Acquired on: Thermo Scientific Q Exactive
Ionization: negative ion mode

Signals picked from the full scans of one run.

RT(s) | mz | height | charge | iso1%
166 | 530.277 | 2.2e5 | - | -
166 | 373.278 | 2.0e5 | - | -
166 | 283.414 | 1.9e5 | - | -
166 | 180.038 | 1.8e5 | - | -
166 | 695.564 | 7.5e5 | 1 | 41
166 | 246.991 | 7.0e5 | - | -
166 | 396.277 | 6.6e5 | - | -
166 | 223.134 | 6.1e5 | - | -
166 | 594.240 | 4.4e5 | 1 | 22
166 | 172.991 | 4.1e5 | - | -
166 | 609.509 | 4.0e5 | - | -
166 | 547.294 | 3.3e5 | - | -
166 | 279.614 | 2.7e5 | - | -
166 | 190.014 | 2.5e5 | - | -
166 | 657.509 | 1.8e5 | - | -
166 | 171.012 | 1.6e5 | - | -
166 | 667.531 | 9.4e5 | 1 | 51
166 | 357.207 | 8.7e5 | 1 | 22
166 | 392.266 | 8.4e5 | - | -
166 | 112.955 | 7.0e5 | - | -
166 | 96.960 | 6.7e5 | - | -
166 | 412.343 | 6.6e5 | 1 | 35
166 | 73.029 | 4.9e5 | - | -
166 | 418.056 | 3.3e5 | - | -
166 | 172.958 | 3.0e5 | - | -
166 | 666.535 | 3.0e5 | - | -
166 | 127.076 | 3.0e5 | - | -
166 | 82.954 | 2.9e5 | - | -
166 | 481.256 | 2.5e5 | - | -
166 | 288.619 | 2.4e5 | - | -
166 | 241.062 | 2.1e5 | - | -
166 | 97.450 | 2.0e5 | - | -
166 | 283.114 | 1.1e5 | - | -
167 | 93.034 | 6.9e5 | - | -
167 | 297.243 | 6.0e5 | - | -
167 | 659.547 | 4.2e5 | - | -
167 | 297.621 | 1.9e5 | - | -
167 | 238.018 | 1.9e5 | - | -
167 | 259.969 | 1.9e5 | - | -
167 | 372.275 | 6.0e5 | - | -
167 | 503.207 | 4.7e5 | - | -
167 | 122.975 | 4.3e5 | - | -
167 | 586.512 | 2.6e5 | - | -
167 | 652.293 | 2.0e5 | - | -
167 | 349.203 | 1.8e5 | - | -
167 | 264.636 | 5.4e5 | 2 | 31
167 | 453.203 | 5.2e5 | 1 | 27
167 | 352.321 | 2.9e5 | - | -
167 | 264.008 | 2.1e5 | - | -
167 | 299.044 | 1.9e5 | - | -
168 | 432.304 | 9.0e5 | - | -
168 | 390.040 | 5.7e5 | - | -
168 | 130.944 | 3.1e5 | - | -
168 | 297.614 | 2.6e5 | 2 | 27
168 | 201.113 | 2.3e5 | - | -
168 | 660.549 | 2.1e5 | - | -
168 | 150.056 | 1.6e5 | - | -
168 | 417.055 | 9.2e5 | - | -
168 | 115.920 | 6.6e5 | - | -
168 | 451.205 | 5.3e5 | - | -
168 | 135.971 | 4.9e5 | - | -
168 | 100.933 | 1.7e5 | - | -
168 | 120.016 | 1.5e5 | - | -
168 | 532.031 | 5.4e5 | - | -
168 | 371.281 | 5.0e5 | - | -
168 | 459.369 | 2.5e5 | - | -
168 | 695.311 | 1.5e5 | - | -
168 | 375.042 | 1.4e5 | - | -
168 | 330.194 | 1.4e5 | - | -
168 | 393.045 | 1.3e5 | - | -
169 | 449.174 | 6.4e5 | 1 | 26
169 | 115.040 | 4.1e5 | - | -
169 | 260.034 | 2.8e5 | - | -
169 | 315.254 | 2.3e5 | - | -
169 | 744.475 | 1.6e5 | - | -
169 | 131.071 | 1.6e5 | - | -
169 | 395.043 | 1.6e5 | - | -
169 | 610.513 | 1.5e5 | - | -
169 | 447.062 | 3.0e5 | - | -
169 | 137.986 | 2.1e5 | - | -
169 | 771.505 | 2.1e5 | - | -
169 | 285.207 | 1.5e5 | - | -
169 | 391.053 | 1.4e5 | - | -
169 | 356.176 | 1.4e5 | - | -
169 | 230.996 | 1.4e5 | - | -
169 | 347.243 | 1.3e5 | - | -
169 | 329.190 | 6.7e5 | - | -
169 | 183.066 | 6.3e5 | - | -
169 | 495.119 | 5.7e5 | 1 | 28
169 | 390.534 | 4.9e5 | - | -
169 | 451.305 | 4.4e5 | 1 | 27
169 | 611.958 | 3.9e5 | - | -
169 | 613.956 | 3.0e5 | - | -
169 | 195.139 | 2.9e5 | - | -
169 | 519.202 | 2.4e5 | - | -
169 | 457.186 | 1.9e5 | - | -
169 | 349.167 | 1.6e5 | - | -
169 | 803.495 | 1.6e5 | - | -
169 | 145.050 | 1.5e5 | - | -
169 | 315.057 | 1.4e5 | - | -
